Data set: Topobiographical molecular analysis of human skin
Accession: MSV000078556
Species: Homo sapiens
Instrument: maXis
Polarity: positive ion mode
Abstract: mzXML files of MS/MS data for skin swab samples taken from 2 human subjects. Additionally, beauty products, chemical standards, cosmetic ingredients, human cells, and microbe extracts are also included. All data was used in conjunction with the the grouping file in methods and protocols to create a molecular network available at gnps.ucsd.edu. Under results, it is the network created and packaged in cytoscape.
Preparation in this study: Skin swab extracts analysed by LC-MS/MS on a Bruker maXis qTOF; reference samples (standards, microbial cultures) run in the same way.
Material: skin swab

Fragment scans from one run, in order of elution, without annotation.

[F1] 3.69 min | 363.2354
105.034,28 | 106.034,20 | 155.104,100 | 163.073,75 | 164.078,64
167.069,19 | 173.117,37 | 195.097,56 | 201.093,31 | 210.099,31
217.145,30 | 243.093,20 | 278.141,37 | 289.174,20

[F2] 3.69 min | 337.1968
111.083,21 | 133.098,22 | 147.117,23 | 156.088,21 | 189.127,22
200.978,22 | 201.164,36 | 235.173,36 | 250.117,22 | 251.116,49
317.206,45 | 335.183,62 | 335.214,38 | 337.196,100

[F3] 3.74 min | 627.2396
149.058,29 | 167.072,32 | 175.075,15 | 176.043,15 | 181.049,27
181.083,20 | 191.067,20 | 209.080,100 | 257.076,15 | 263.093,24
297.176,16 | 385.125,19 | 417.156,35 | 418.154,26

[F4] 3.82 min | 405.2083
129.056,10 | 163.076,32 | 179.038,10 | 187.111,10 | 213.114,26
227.131,16 | 231.123,22 | 243.119,23 | 245.134,13 | 263.100,10
263.123,12 | 347.184,11 | 368.178,10 | 387.198,100

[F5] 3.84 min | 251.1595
105.030,5 | 107.088,4 | 113.093,4 | 121.100,5 | 132.098,4
163.112,5 | 164.104,5 | 178.055,6 | 195.080,5 | 198.071,5
226.085,5 | 233.144,12 | 249.143,11 | 251.161,100

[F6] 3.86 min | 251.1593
105.035,10 | 115.053,10 | 120.084,10 | 133.105,11 | 135.101,12
149.096,10 | 173.139,11 | 175.075,10 | 175.112,11 | 189.120,11
195.141,10 | 215.011,10 | 249.142,31 | 251.159,100

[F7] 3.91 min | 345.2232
105.032,43 | 149.094,12 | 155.108,8 | 157.105,8 | 163.075,100
164.078,10 | 179.065,8 | 193.080,8 | 220.096,8 | 249.185,8
253.087,8 | 293.209,8 | 307.186,11 | 309.200,12

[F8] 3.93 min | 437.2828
121.062,6 | 137.056,5 | 167.081,5 | 176.113,5 | 181.081,6
209.085,8 | 227.130,6 | 241.139,7 | 267.088,5 | 285.183,6
290.171,5 | 297.138,7 | 435.264,26 | 437.285,100

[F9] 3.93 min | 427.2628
112.989,15 | 129.090,11 | 145.103,10 | 149.133,12 | 210.118,11
211.131,11 | 233.082,15 | 233.140,9 | 298.009,10 | 378.287,10
391.249,11 | 410.224,12 | 425.256,12 | 427.264,100

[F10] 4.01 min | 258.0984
105.033,37 | 106.036,9 | 163.075,100 | 164.078,28 | 165.081,4
239.128,43 | 240.131,16 | 241.137,4 | 258.102,9

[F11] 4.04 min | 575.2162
137.058,10 | 150.096,8 | 189.052,8 | 199.108,8 | 261.108,40
262.113,16 | 307.173,9 | 337.104,100 | 338.105,24 | 339.107,9
358.084,10 | 520.332,8 | 531.172,8 | 573.290,10

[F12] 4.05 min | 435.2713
161.060,7 | 191.107,11 | 209.154,8 | 213.111,20 | 227.126,36
231.121,21 | 245.138,21 | 246.139,9 | 295.191,8 | 383.201,12
401.215,100 | 402.223,24 | 433.252,15 | 435.271,65

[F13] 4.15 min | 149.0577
100.990,6 | 104.883,11 | 105.033,49 | 105.067,6 | 107.046,7
107.083,7 | 111.045,6 | 149.059,100

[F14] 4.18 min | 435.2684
132.041,7 | 135.117,6 | 137.096,6 | 178.098,6 | 181.091,8
191.107,7 | 241.138,9 | 261.106,10 | 274.100,7 | 380.261,7
433.187,9 | 433.236,11 | 433.249,16 | 435.271,100

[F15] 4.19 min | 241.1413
94.042,9 | 105.033,61 | 106.036,16 | 135.076,10 | 149.090,9
163.074,100 | 164.078,38 | 165.051,9 | 167.064,9 | 190.081,11
212.112,9 | 221.147,10 | 233.116,10 | 241.144,15

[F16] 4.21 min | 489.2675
145.105,17 | 163.109,26 | 175.111,44 | 227.130,62 | 235.128,22
245.137,29 | 265.145,49 | 283.152,61 | 301.162,20 | 435.236,28
436.233,18 | 453.254,39 | 471.257,100 | 473.263,20

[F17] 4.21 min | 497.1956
93.067,9 | 117.072,10 | 133.105,7 | 137.097,10 | 183.100,10
259.093,100 | 260.097,20 | 261.110,66 | 353.166,13 | 477.305,9
481.319,9 | 495.221,10 | 495.263,9 | 497.198,57

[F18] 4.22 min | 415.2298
107.084,6 | 125.095,10 | 135.081,7 | 171.102,12 | 189.111,16
227.127,57 | 228.128,7 | 259.092,22 | 260.099,6 | 261.109,17
295.153,7 | 397.219,15 | 398.217,6 | 415.232,100

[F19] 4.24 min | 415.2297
131.084,16 | 145.067,12 | 166.092,11 | 171.097,20 | 189.113,19
227.126,29 | 259.092,19 | 261.109,67 | 305.173,15 | 336.179,15
338.153,12 | 379.249,13 | 397.217,12 | 415.230,100

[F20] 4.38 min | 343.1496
95.087,5 | 105.032,48 | 137.096,5 | 163.074,100 | 164.077,17
165.018,6 | 167.107,6 | 201.089,6 | 211.131,8 | 240.119,7
241.137,6 | 291.197,7 | 307.185,7 | 326.124,5

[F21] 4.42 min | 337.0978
109.066,5 | 120.088,4 | 124.071,5 | 125.065,6 | 149.099,5
155.107,4 | 181.119,4 | 185.117,5 | 195.105,5 | 217.125,5
275.256,4 | 313.017,4 | 335.183,12 | 337.102,100

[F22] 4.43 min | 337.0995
97.062,5 | 133.098,5 | 197.079,5 | 207.089,5 | 207.138,6
217.071,6 | 222.115,7 | 225.106,6 | 241.153,6 | 257.092,5
335.183,11 | 335.212,7 | 335.252,6 | 337.102,100

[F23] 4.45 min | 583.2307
111.081,11 | 137.061,16 | 138.068,11 | 139.113,11 | 168.096,12
214.158,11 | 261.107,12 | 284.104,12 | 391.116,12 | 527.388,15
551.280,14 | 581.319,15 | 581.368,24 | 583.231,100

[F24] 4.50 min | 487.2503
105.070,12 | 189.089,10 | 227.129,67 | 245.137,38 | 251.134,8
283.155,9 | 299.151,21 | 300.156,9 | 355.678,9 | 451.236,17
453.255,12 | 469.241,100 | 470.250,34 | 471.253,14

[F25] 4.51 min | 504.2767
103.041,11 | 105.070,23 | 109.062,19 | 128.062,14 | 193.122,11
227.129,47 | 233.075,15 | 245.137,13 | 295.188,15 | 299.148,26
303.194,14 | 351.137,12 | 469.241,100 | 487.297,11

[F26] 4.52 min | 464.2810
149.024,52 | 149.059,55 | 185.119,19 | 193.085,21 | 227.127,28
237.076,22 | 241.142,27 | 245.138,28 | 259.153,21 | 341.100,34
342.105,16 | 411.237,20 | 429.245,100 | 430.252,28

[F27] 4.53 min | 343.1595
105.033,83 | 115.050,6 | 123.079,10 | 163.074,100 | 163.133,9
164.077,10 | 207.143,7 | 219.094,7 | 229.151,11 | 243.130,8
273.103,8 | 307.193,8 | 325.148,10 | 341.156,8

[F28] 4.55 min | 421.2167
133.096,7 | 171.146,8 | 197.059,7 | 197.121,9 | 211.094,7
217.140,8 | 233.113,17 | 243.155,10 | 261.101,9 | 271.165,9
385.254,18 | 386.247,8 | 419.239,31 | 421.218,100

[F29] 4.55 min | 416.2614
99.043,14 | 105.070,20 | 125.093,15 | 165.124,18 | 175.111,18
193.121,39 | 211.130,100 | 212.135,34 | 227.126,63 | 229.142,35
245.138,34 | 379.247,21 | 399.236,63 | 414.309,15

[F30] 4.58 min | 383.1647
133.101,17 | 149.089,9 | 209.151,9 | 267.160,9 | 315.138,10
317.234,9 | 323.151,17 | 327.281,10 | 345.282,12 | 367.247,21
380.192,10 | 381.187,17 | 381.225,12 | 383.166,100

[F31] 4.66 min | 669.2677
95.047,16 | 105.069,14 | 125.025,11 | 131.089,11 | 143.087,12
251.153,15 | 299.855,13 | 335.183,10 | 353.200,12 | 403.252,13
461.270,13 | 529.261,12 | 666.372,18 | 669.269,100

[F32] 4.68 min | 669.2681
105.067,15 | 128.060,9 | 129.067,13 | 145.077,10 | 158.104,12
169.100,10 | 251.162,9 | 347.169,10 | 369.163,9 | 529.254,9
633.362,9 | 655.346,8 | 666.409,13 | 669.273,100

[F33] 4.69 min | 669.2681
143.081,7 | 154.079,13 | 169.104,8 | 178.077,6 | 314.203,6
325.193,7 | 331.181,8 | 351.207,8 | 365.132,7 | 429.194,7
459.273,8 | 666.389,7 | 667.393,7 | 669.271,100

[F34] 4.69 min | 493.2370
209.152,7 | 227.129,5 | 249.109,6 | 257.152,4 | 259.180,9
428.734,5 | 439.257,5 | 455.270,5 | 459.314,4 | 475.289,5
489.078,5 | 491.262,13 | 491.296,10 | 493.238,100

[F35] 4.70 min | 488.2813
107.085,8 | 161.093,8 | 171.100,10 | 227.127,83 | 228.132,14
245.137,43 | 283.150,18 | 284.158,10 | 293.169,7 | 335.187,10
453.246,100 | 454.247,40 | 455.254,8 | 471.290,10

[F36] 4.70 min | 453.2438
95.053,6 | 209.115,7 | 220.142,6 | 221.121,6 | 227.129,12
269.162,6 | 361.203,6 | 366.140,7 | 388.686,6 | 418.273,8
435.276,9 | 451.223,15 | 451.264,15 | 453.245,100

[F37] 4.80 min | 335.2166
105.033,6 | 106.039,3 | 111.081,3 | 149.060,13 | 150.064,9
151.069,4 | 163.077,4 | 171.092,3 | 209.111,4 | 209.157,3
295.031,4 | 299.222,5 | 333.202,8 | 335.218,100

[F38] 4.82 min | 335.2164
108.017,2 | 149.058,7 | 150.062,11 | 151.065,3 | 179.144,3
183.138,5 | 186.086,3 | 205.127,2 | 216.084,3 | 287.151,2
319.183,3 | 333.168,5 | 333.201,8 | 335.218,100

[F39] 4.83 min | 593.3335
97.099,17 | 107.089,18 | 125.096,17 | 227.127,61 | 228.130,16
277.173,15 | 369.187,27 | 387.200,35 | 399.239,19 | 415.230,34
439.265,25 | 539.284,33 | 557.300,100 | 591.317,17

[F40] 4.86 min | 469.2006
105.069,9 | 119.082,6 | 147.112,10 | 155.101,7 | 208.143,6
233.081,8 | 261.109,19 | 333.205,7 | 354.262,6 | 409.186,22
451.219,7 | 453.299,6 | 467.260,12 | 469.205,100

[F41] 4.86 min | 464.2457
105.072,15 | 106.072,11 | 119.084,14 | 147.115,100 | 148.118,11
207.136,19 | 267.156,8 | 301.148,9 | 327.179,8 | 346.203,9
387.202,49 | 388.205,20 | 389.205,9 | 423.126,8

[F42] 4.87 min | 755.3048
117.070,10 | 167.081,8 | 168.102,7 | 195.118,7 | 207.123,8
249.146,9 | 253.078,6 | 253.161,7 | 317.167,8 | 409.291,7
614.295,8 | 751.433,8 | 753.239,8 | 755.310,100

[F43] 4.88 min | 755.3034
117.070,10 | 123.078,8 | 142.074,7 | 143.075,8 | 147.079,12
159.118,11 | 195.118,9 | 210.139,7 | 235.142,7 | 409.259,9
455.203,10 | 479.284,8 | 614.290,7 | 755.307,100

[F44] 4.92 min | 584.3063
125.091,25 | 143.115,20 | 227.134,38 | 291.198,22 | 292.166,25
293.132,22 | 395.200,23 | 533.262,20 | 533.349,23 | 551.330,20
567.306,27 | 574.329,20 | 581.330,32 | 584.311,100

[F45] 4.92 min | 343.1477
91.049,8 | 93.070,6 | 95.086,6 | 105.034,50 | 109.099,6
133.027,6 | 163.074,100 | 164.078,9 | 185.115,6 | 192.110,6
210.152,9 | 251.196,10 | 305.215,6 | 343.151,6

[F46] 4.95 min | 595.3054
123.079,9 | 125.096,18 | 143.105,9 | 163.079,8 | 211.134,9
237.107,7 | 245.130,10 | 279.158,12 | 293.166,9 | 385.220,8
557.326,7 | 592.415,7 | 593.335,19 | 595.309,100

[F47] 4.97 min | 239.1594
91.056,6 | 105.032,35 | 106.014,6 | 106.034,5 | 109.101,6
138.059,6 | 151.143,6 | 163.075,100 | 164.078,29 | 176.103,6
193.083,6 | 223.168,8 | 226.130,7 | 239.160,81

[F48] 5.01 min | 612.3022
95.084,9 | 121.100,11 | 123.076,13 | 264.194,10 | 337.099,13
365.129,10 | 411.272,9 | 423.188,10 | 425.199,9 | 461.325,10
575.331,9 | 593.372,10 | 610.342,14 | 612.305,100

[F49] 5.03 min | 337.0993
95.016,3 | 105.028,4 | 132.084,4 | 137.063,3 | 148.074,4
149.061,3 | 163.069,5 | 198.122,3 | 211.070,3 | 258.071,4
269.146,4 | 335.186,8 | 335.219,11 | 337.103,100

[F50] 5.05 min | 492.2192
105.033,60 | 117.091,62 | 118.092,16 | 149.059,100 | 193.084,52
237.070,11 | 241.060,10 | 241.137,10 | 265.106,14 | 337.108,17
341.102,62 | 342.110,20 | 435.272,11 | 489.270,13

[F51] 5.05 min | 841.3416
119.083,10 | 131.086,11 | 133.094,10 | 157.100,10 | 167.083,8
182.104,9 | 279.168,9 | 313.123,9 | 339.195,11 | 355.209,9
541.239,11 | 601.259,16 | 837.425,9 | 841.346,100

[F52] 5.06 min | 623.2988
95.087,6 | 157.125,4 | 189.128,5 | 209.077,6 | 209.148,5
227.129,8 | 334.161,4 | 337.226,5 | 365.133,5 | 397.194,4
619.381,5 | 620.371,7 | 621.387,5 | 623.301,100

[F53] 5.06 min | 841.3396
105.065,8 | 117.067,7 | 129.071,8 | 197.127,7 | 221.127,11
237.157,8 | 279.173,8 | 421.193,13 | 481.215,7 | 481.282,7
541.240,11 | 700.324,7 | 837.390,6 | 841.349,100

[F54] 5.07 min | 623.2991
177.053,11 | 222.130,12 | 234.123,11 | 293.200,11 | 300.134,14
337.102,23 | 365.150,14 | 467.698,11 | 470.260,12 | 505.298,12
585.315,11 | 621.288,12 | 621.375,13 | 623.307,100

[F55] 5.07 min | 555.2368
119.087,10 | 123.078,7 | 131.090,8 | 145.096,8 | 165.128,7
169.098,7 | 173.130,7 | 227.123,13 | 309.193,7 | 337.185,8
519.328,7 | 521.343,17 | 553.294,10 | 555.240,100

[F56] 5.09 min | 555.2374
107.088,11 | 131.084,19 | 151.106,9 | 187.089,9 | 209.157,9
211.132,9 | 369.226,10 | 495.223,10 | 501.288,15 | 519.319,12
521.352,13 | 538.310,13 | 539.310,14 | 555.240,100

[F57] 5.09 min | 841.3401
107.084,5 | 119.088,7 | 131.084,9 | 135.081,8 | 145.098,6
213.121,6 | 221.130,9 | 279.172,8 | 281.183,5 | 379.177,5
421.192,9 | 481.219,5 | 602.263,5 | 841.344,100

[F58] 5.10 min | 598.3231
97.101,16 | 123.081,12 | 125.095,13 | 163.074,20 | 227.129,11
365.135,12 | 427.222,10 | 563.386,10 | 579.398,10 | 581.336,11
583.301,10 | 595.343,39 | 596.342,40 | 598.326,100

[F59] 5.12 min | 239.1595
105.033,62 | 139.108,6 | 163.074,100 | 164.076,16 | 175.086,7
177.170,8 | 182.087,7 | 199.189,6 | 209.114,6 | 217.121,7
221.192,9 | 237.118,7 | 237.150,7 | 239.159,49

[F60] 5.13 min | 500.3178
107.085,16 | 183.107,14 | 195.102,14 | 259.170,18 | 261.110,42
262.111,15 | 277.067,14 | 277.177,35 | 295.188,67 | 297.195,16
337.232,14 | 445.326,14 | 497.176,93 | 498.183,100
